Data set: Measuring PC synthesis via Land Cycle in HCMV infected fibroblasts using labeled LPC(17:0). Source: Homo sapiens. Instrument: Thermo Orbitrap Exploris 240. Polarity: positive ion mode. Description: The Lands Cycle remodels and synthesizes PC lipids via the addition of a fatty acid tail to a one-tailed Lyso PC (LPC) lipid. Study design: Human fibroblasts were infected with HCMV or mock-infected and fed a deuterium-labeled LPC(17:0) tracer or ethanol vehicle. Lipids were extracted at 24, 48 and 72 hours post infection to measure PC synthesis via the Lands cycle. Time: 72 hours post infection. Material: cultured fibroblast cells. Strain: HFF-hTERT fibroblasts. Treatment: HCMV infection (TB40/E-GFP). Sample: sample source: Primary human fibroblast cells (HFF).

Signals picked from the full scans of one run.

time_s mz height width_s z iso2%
90 842.3979 2.9e5 12 - -
90 898.3596 2.6e5 23 - -
90 954.3215 2.1e5 15 1 -
90 1296.1550 2.0e5 14 - -
90 1314.0537 1.7e5 13 - -
90 722.4867 1.6e5 13 1 -
90 788.4331 1.6e5 14 - -
90 492.6493 1.4e5 26 - -
90 1307.1043 1.4e5 19 - -
90 1302.0733 1.2e5 7 - -
90 520.3326 1.2e5 16 - -
90 1364.0253 1.2e5 6 - -
90 1284.2487 1.0e5 11 - -
90 720.4897 9.7e4 13 1 -
90 1298.1528 2.5e5 12 - -
90 1303.1083 2.3e5 18 - -
90 1305.1064 2.0e5 16 - -
90 1291.2004 1.5e5 19 - -
90 610.5635 1.4e5 23 - -
90 1366.0220 1.2e5 13 - -
90 1076.2298 1.2e5 11 - -
90 432.2802 1.2e5 19 - -
90 1292.2377 1.1e5 16 - -
90 812.4205 1.0e5 11 - -
90 1287.2821 9.4e4 11 - -
90 951.3625 9.4e4 10 - -
91 1294.1585 1.4e5 13 - -
91 1297.1947 1.4e5 12 - -
91 779.9642 1.3e5 4 - -
91 1289.2023 1.2e5 12 - -
92 355.0631 3.5e5 21 - -
92 374.7350 1.4e5 28 - -
92 755.6685 1.4e5 9 - -
92 1136.1849 9.6e4 19 - -
92 811.4224 9.1e4 8 - -
92 335.1060 1.2e6 23 1 5
92 442.2011 1.5e5 22 1 -
92 771.5703 1.4e5 16 - -
92 254.8237 1.1e5 28 - -
93 353.2223 1.6e5 14 - -
93 1074.2320 1.0e5 9 - -
93 783.4775 9.1e4 23 - -
94 781.4808 1.8e5 10 - -
94 726.4807 1.2e5 16 - -
94 520.1687 9.8e4 19 - -
94 217.1044 2.1e5 13 - -
94 382.9041 9.8e4 10 - -
95 357.0880 2.9e5 16 - -
95 336.1594 1.7e5 16 - -
95 388.2542 1.6e5 9 - -
95 382.9949 9.6e4 20 - -
96 564.3589 1.2e5 18 - -
96 216.9227 9.8e4 33 - -
96 275.0502 2.0e5 14 - -
96 375.0984 1.9e5 16 - -
96 476.3065 1.2e5 18 - -
96 297.0321 1.1e5 11 - -
97 367.1322 1.1e6 20 1 -
97 309.1265 1.1e6 16 - -
97 356.2795 5.9e5 18 1 -
97 273.1672 3.8e5 13 - -
97 215.1253 3.1e5 15 - -
97 359.0257 2.1e5 20 - -
97 243.0158 2.0e5 16 - -
97 243.1064 1.6e5 19 - -
97 396.9198 1.4e5 21 - -
97 345.0100 1.4e5 18 - -
97 307.0144 1.2e5 25 - -
97 213.0910 1.1e5 15 - -
97 465.0341 9.6e4 18 - -
97 257.0315 1.8e5 18 - -
98 373.0413 2.1e5 20 - -
98 344.2279 9.7e4 23 - -
98 308.9216 9.4e4 25 - -
99 336.9530 3.1e5 22 1 -
99 370.2952 2.1e5 16 1 -
99 475.1573 1.8e5 16 - -
99 433.2067 1.3e5 11 - -
99 548.2429 1.3e5 14 - -
99 353.0906 1.2e5 13 - -
99 455.1886 1.1e5 6 - -
99 253.0682 5.8e5 20 - -
99 276.9861 5.2e5 23 - -
99 262.9705 3.8e5 25 - -
99 304.9267 2.3e5 23 - -
99 253.0170 2.1e5 20 - -
99 322.9373 2.0e5 25 - -
99 241.0682 1.6e5 12 - -
99 277.9856 1.0e5 13 - -
99 450.2334 1.0e5 21 - -
100 310.1300 2.4e5 14 - -
100 229.1409 2.3e5 15 - -
100 364.9843 2.0e5 28 - -
100 331.1085 2.0e5 15 - -
100 239.0889 1.9e5 18 - -
100 470.2020 1.7e5 20 - -
100 331.2091 1.5e5 11 - -
100 257.1360 1.2e5 16 - -
100 210.1101 1.2e5 17 - -
101 267.0326 3.9e5 17 - -
101 389.1143 2.0e5 16 - -
101 306.0168 1.4e5 18 - -
101 257.0996 1.2e5 15 - -
101 292.0013 1.1e5 26 - -
101 350.9686 2.7e5 26 - -
101 233.0783 2.0e5 15 - -
101 410.9353 1.6e5 25 - -
102 291.0018 6.2e5 26 - -
102 318.9424 3.2e5 26 - -
102 248.9549 2.7e5 22 - -
102 379.0000 1.6e5 23 - -
102 203.0526 9.5e4 20 - -
102 472.3479 1.0e5 14 - -
103 305.0175 8.6e5 25 - -
103 225.1096 2.0e5 14 - -
103 227.1253 1.3e5 14 - -
103 211.0941 9.9e4 15 - -
104 281.0482 6.3e5 20 - -
104 596.2002 3.4e5 20 - -
104 229.0001 1.6e5 16 - -
104 246.0501 1.3e5 18 - -
104 488.1100 1.2e5 14 - -
104 432.0979 1.2e5 11 - -
104 493.0654 1.2e5 16 - -
104 456.9771 1.0e5 16 - -
104 209.1147 9.9e4 17 - -
104 214.0240 9.2e4 23 - -
104 438.9666 9.9e4 20 - -
105 241.1046 2.7e5 18 - -
105 227.0402 2.4e5 20 - -
105 218.0190 1.7e5 17 - -
105 424.9510 1.5e5 22 - -
105 252.1571 1.1e5 17 - -
105 423.2143 9.3e4 24 - -
106 232.0345 2.5e5 22 - -
106 370.0408 1.6e5 14 - -
106 386.2903 1.5e5 16 - -
106 387.0571 2.7e5 18 - -
106 309.0796 2.5e5 17 - -
106 233.0319 1.8e5 25 - -
106 219.0162 1.5e5 15 - -
106 411.0261 1.1e5 21 - -
106 447.1658 1.0e5 10 - -
107 245.0507 1.0e6 25 - -
107 266.1726 8.1e5 15 - -
107 353.1166 7.8e5 26 1 4
107 319.0331 7.3e5 24 - -
107 333.0488 6.3e5 25 - -
107 295.0639 4.9e5 14 - -
107 203.0038 4.4e5 26 - -
107 431.0948 3.8e5 17 - -
107 201.0245 3.7e5 20 - -
107 425.1842 2.2e5 20 - -
107 215.0402 1.9e5 26 - -
107 453.1756 1.5e5 24 - -
107 243.1203 1.5e5 18 - -
107 597.2033 1.4e5 9 - -
107 401.0728 1.4e5 17 - -
107 479.0497 1.3e5 20 - -
107 239.1254 1.2e5 18 - -
107 530.3897 1.2e5 14 - -
107 250.1778 9.4e4 9 - -
108 271.0788 1.8e5 15 - -
108 217.1071 1.1e5 23 - -
109 213.0245 7.8e5 26 - -
109 226.1801 5.1e5 19 - -
109 332.9580 3.5e5 28 - -
109 442.3373 1.8e5 13 - -
109 267.1760 1.3e5 14 - -
109 588.4320 1.1e5 25 - -
109 232.0386 1.1e5 15 - -
109 223.0941 1.0e5 11 - -
109 349.1234 3.4e5 18 - -
109 320.0325 1.1e5 23 - -
111 343.1154 1.8e5 10 - -
111 393.0156 1.4e5 22 - -
111 261.1097 5.5e5 13 - -
111 500.3794 3.5e5 26 1 -
111 305.1595 2.8e5 18 - -
111 297.1309 1.6e5 14 - -
111 415.0884 1.4e5 16 - -
111 223.1304 1.4e5 15 - -
111 474.0945 1.0e5 17 - -
111 502.1261 9.5e4 17 - -
111 439.1919 9.4e4 20 - -
111 425.0418 9.0e4 24 - -
113 818.3597 1.3e5 26 - -
113 440.2122 1.3e5 8 - -
113 406.2801 1.2e5 16 - -
113 613.2837 9.4e4 8 1 -
114 346.9737 2.6e5 26 1 -
114 595.2725 1.2e5 6 - -
114 323.0954 1.1e5 12 - -
114 345.2037 9.2e4 26 - -
115 331.1130 3.7e5 35 1 -
115 259.1540 1.5e5 30 - -
116 274.2740 9.7e5 5 1 -
116 247.1071 1.3e5 11 - -
116 243.0758 1.2e5 20 - -
117 299.1617 4.1e5 6 1 -
